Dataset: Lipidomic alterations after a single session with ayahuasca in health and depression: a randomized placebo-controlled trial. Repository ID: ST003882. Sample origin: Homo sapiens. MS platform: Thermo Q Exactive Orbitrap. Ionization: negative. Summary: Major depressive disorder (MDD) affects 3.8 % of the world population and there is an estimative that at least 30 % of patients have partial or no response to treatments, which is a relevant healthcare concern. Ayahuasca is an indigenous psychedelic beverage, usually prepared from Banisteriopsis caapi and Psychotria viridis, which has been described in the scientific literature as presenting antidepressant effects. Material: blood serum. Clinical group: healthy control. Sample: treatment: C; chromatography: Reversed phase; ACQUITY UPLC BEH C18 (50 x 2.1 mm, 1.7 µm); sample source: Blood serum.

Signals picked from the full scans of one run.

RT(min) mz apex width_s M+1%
4.82 243.1600 9.0e4 30 -
4.83 122.0328 7.9e4 12 -
4.83 175.0975 7.3e4 21 -
4.83 345.1552 7.3e4 37 -
4.85 339.2901 1.3e5 13 -
4.85 225.1132 7.1e4 7 -
4.86 148.9700 3.3e5 268 -
4.86 140.9719 1.4e5 21 -
4.86 216.9166 1.4e5 19 -
4.86 146.9718 1.3e5 29 -
4.86 113.0608 1.1e5 26 -
4.86 300.0807 9.8e4 14 -
4.86 229.1078 7.7e4 27 -
4.86 142.0120 7.5e4 35 -
4.86 334.9926 6.9e4 7 -
4.87 149.0094 8.7e4 7 -
4.88 375.1662 8.5e4 5 -
4.90 173.0454 7.3e4 32 -
4.91 626.3461 1.6e5 7 -
4.91 156.9513 7.0e4 16 -
4.92 217.0881 1.2e5 19 -
4.93 141.0616 1.4e5 19 -
4.95 155.1077 8.3e4 43 -
4.97 216.9884 1.1e5 6 -
4.97 396.1460 8.9e4 37 -
4.97 253.1443 7.5e4 11 -
4.98 139.0070 9.4e4 35 -
4.98 410.1624 9.1e4 41 -
4.98 286.9507 8.2e4 18 -
4.98 217.0207 7.3e4 11 -
5.01 300.2624 7.8e4 59 -
5.01 327.2537 7.4e4 15 -
5.02 255.1237 8.9e4 18 -
5.02 298.1566 8.1e4 10 -
5.02 117.0557 7.5e4 27 -
5.03 375.2021 8.6e4 10 -
5.03 457.9981 8.3e4 35 -
5.03 259.1188 7.5e4 21 -
5.03 111.0200 7.0e4 21 -
5.04 387.2026 7.9e4 35 -
5.04 257.1031 7.4e4 17 -
5.06 178.9631 9.5e4 27 -
5.06 314.8733 6.8e4 7 -
5.07 451.8750 7.6e4 5 -
5.08 552.3305 9.4e4 10 -
5.08 591.2791 6.9e4 7 -
5.09 146.9597 1.5e5 13 -
5.09 141.0615 1.4e5 13 -
5.09 241.1807 9.9e4 32 -
5.10 171.0662 7.4e4 21 -
5.12 217.0893 1.3e5 13 -
5.12 413.2206 8.7e4 16 -
5.12 229.1442 8.3e4 34 -
5.13 578.3457 2.5e5 8 -
5.13 197.9630 1.8e5 68 -
5.13 301.0779 7.6e4 8 -
5.13 169.0169 7.0e4 49 -
5.14 127.9965 9.2e4 108 -
5.14 231.0872 7.4e4 18 -
5.16 602.3463 4.2e5 8 -
5.16 257.1031 8.2e4 4 -
5.16 129.0193 7.4e4 24 -
5.17 230.0280 1.1e5 38 -
5.17 579.3493 8.4e4 6 -
5.17 411.1615 8.3e4 4 -
5.17 298.2467 7.0e4 13 -
5.17 123.0564 6.9e4 24 -
5.18 267.2329 1.5e5 84 -
5.18 418.9128 7.1e4 24 -
5.19 603.3492 1.5e5 6 -
5.19 361.1869 7.5e4 18 -
5.19 428.9149 7.0e4 9 -
5.19 173.0454 6.9e4 5 -
5.19 169.1233 6.9e4 5 -
5.20 222.9764 7.3e4 41 -
5.22 365.2461 3.1e5 5 -
5.22 671.2679 2.3e5 5 39
5.22 216.9190 1.5e5 16 -
5.22 140.9718 1.4e5 10 -
5.22 257.2395 1.1e5 79 -
5.22 375.2751 1.1e5 5 -
5.22 492.2461 8.4e4 7 -
5.22 146.9184 7.4e4 41 -
5.22 415.2337 7.1e4 13 -
5.23 681.2960 2.7e5 5 42
5.23 698.2862 2.0e5 5 -
5.23 470.2606 1.3e5 36 -
5.23 367.2433 1.2e5 4 -
5.23 568.9479 8.3e4 8 -
5.23 406.9361 6.8e4 18 -
5.25 141.0112 2.8e5 41 -
5.25 248.0798 1.3e5 14 -
5.25 508.3566 7.1e4 7 -
5.26 125.8999 1.3e5 16 -
5.26 624.2359 1.1e5 59 -
5.26 215.1651 8.1e4 10 -
5.26 156.9514 7.0e4 13 -
5.28 140.9862 7.8e4 48 -
5.28 231.9432 7.3e4 19 -
5.29 336.8935 8.4e4 14 -
5.30 205.1597 8.2e4 16 -
5.31 146.9598 1.4e5 10 -
5.31 407.2650 1.1e5 73 -
5.31 209.0043 9.3e4 111 -
5.31 410.1621 8.3e4 10 -
5.33 146.9721 1.5e5 19 -
5.34 171.0663 8.5e4 22 -
5.34 376.1856 8.1e4 5 -
5.35 211.9313 7.6e4 29 -
5.36 300.2626 6.8e4 19 -
5.39 614.9844 1.1e5 26 -
5.39 336.9519 9.2e4 32 -
5.39 225.1133 7.7e4 27 -
5.40 216.9887 1.3e5 32 -
5.40 341.1965 8.1e4 7 -
5.40 298.1565 8.0e4 19 -
5.40 345.1552 7.1e4 17 -
5.40 471.2625 7.0e4 5 -
5.40 327.2538 6.8e4 6 -
5.41 375.2019 7.5e4 4 -
5.41 238.9955 7.0e4 4 -
5.42 132.8678 2.7e5 172 -
5.42 366.9932 1.7e5 51 -
5.42 165.0407 7.7e4 7 -
5.42 256.9580 7.1e4 9 -
5.42 159.9755 6.9e4 7 -
5.42 257.1031 6.8e4 13 -
5.42 279.0389 6.8e4 4 -
5.42 287.0446 6.8e4 5 -
5.44 389.0902 1.7e5 4 -
5.44 531.2839 1.5e5 4 -
5.44 465.2727 1.5e5 36 -
5.44 431.0297 1.3e5 3 -
5.44 282.9711 1.3e5 7 -
5.44 515.2994 1.2e5 4 -
5.44 259.1187 1.1e5 12 -
5.44 243.1600 9.5e4 11 -
5.44 425.0532 9.0e4 4 -
5.44 522.2390 8.7e4 3 -
5.44 185.0277 7.0e4 12 -
5.45 618.2981 3.4e5 5 38
5.45 471.2812 2.8e5 6 -
5.45 591.2797 2.4e5 6 38
5.45 513.3023 1.9e5 7 -
5.45 496.3132 1.9e5 8 29
5.45 392.2653 1.6e5 5 -
5.45 302.9989 1.4e5 23 -
5.45 271.2280 1.1e5 127 -
5.45 139.0070 1.1e5 7 -
5.45 175.0975 8.8e4 79 -
5.45 245.1029 8.8e4 26 -
5.45 285.2072 8.4e4 47 -
5.45 428.9148 7.9e4 31 -
5.45 301.1294 7.6e4 21 -
5.45 448.9966 7.3e4 9 -
5.45 188.9718 7.2e4 46 -
5.46 280.9741 3.6e5 7 -
5.46 467.2860 2.4e5 120 -
5.46 445.2571 1.7e5 4 -
5.46 211.1339 1.7e5 14 -
5.46 389.4976 1.7e5 5 -
5.46 116.9285 1.4e5 9 -
5.46 510.3283 1.4e5 6 -
5.46 100.9335 1.3e5 6 -
5.46 381.3373 1.3e5 37 -
5.46 373.1868 1.3e5 13 -
5.46 189.9795 1.0e5 10 -
5.46 155.1077 9.7e4 16 -
5.46 218.9632 9.6e4 36 -
5.46 251.1482 9.0e4 16 -
5.46 125.0431 8.8e4 51 -
5.46 431.2283 8.7e4 63 -
5.46 229.1442 8.5e4 27 -
5.46 206.9802 7.7e4 9 -
5.46 433.2079 7.1e4 10 -
5.46 222.9763 7.0e4 9 -
5.46 126.9871 6.9e4 8 -
5.46 445.2424 6.9e4 4 -
5.46 298.2468 6.8e4 12 -
5.47 250.9814 4.6e5 362 -
5.47 381.0322 1.4e5 5 -
5.47 187.1339 1.1e5 78 -
5.47 391.3157 1.0e5 69 -
5.47 369.3009 9.9e4 132 -
5.47 415.2336 9.7e4 10 -
5.47 217.1080 9.2e4 75 -
5.47 223.0281 8.8e4 32 -
5.47 435.8611 8.4e4 7 -
5.47 173.0454 7.4e4 15 -
5.47 333.1557 7.4e4 7 -
5.47 274.9621 7.2e4 38 -
5.47 457.2439 6.9e4 6 -
5.49 494.3413 1.0e5 34 -
5.49 389.0781 1.0e5 4 -
5.49 118.9182 9.6e4 44 -
5.49 183.0047 9.6e4 30 -
5.49 229.1077 7.3e4 19 -
5.50 216.9889 1.4e5 18 -
5.50 371.1707 9.3e4 10 -
5.50 345.1552 7.9e4 7 -
